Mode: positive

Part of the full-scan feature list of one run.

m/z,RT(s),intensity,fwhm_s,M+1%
719.696,454,2.6e5,3,24
719.806,454,9.2e4,2,-
719.910,454,9.0e4,3,24
720.042,454,6.2e4,3,54
741.403,455,7.4e4,2,-
717.409,455,2.8e5,2,35
343.196,455,1.6e5,3,15
758.567,455,5.6e4,44,-
327.217,455,2.6e4,3,30
305.248,455,2.5e6,3,22
782.566,455,5.5e5,3,37
760.586,455,4.2e5,44,33
287.239,455,2.8e5,3,16
703.573,455,2.0e5,36,32
361.168,455,1.5e5,3,18
808.582,455,1.5e5,3,34
786.600,455,1.1e5,43,32
269.227,455,9.2e4,3,-
780.551,455,8.5e4,3,34
778.535,455,5.9e4,3,35
305.564,455,5.4e4,3,22
804.549,455,5.0e4,3,37
221.154,455,4.4e4,3,13
235.169,455,2.5e4,3,19
768.579,455,2.5e4,3,-
349.211,456,1.0e5,4,17
788.615,456,4.6e4,34,34
270.279,456,3.2e4,3,17
730.539,456,2.7e4,40,31
313.273,457,3.2e4,3,18
282.281,457,2.7e4,2,18
282.277,457,2.5e4,4,20
368.426,458,5.3e4,4,23
331.266,459,2.8e5,2,-
332.264,459,5.2e4,2,9
387.182,459,2.4e4,3,22
375.226,460,2.3e4,3,17
782.566,461,9.5e5,3,40
263.237,461,4.9e5,3,14
725.554,461,4.2e5,3,28
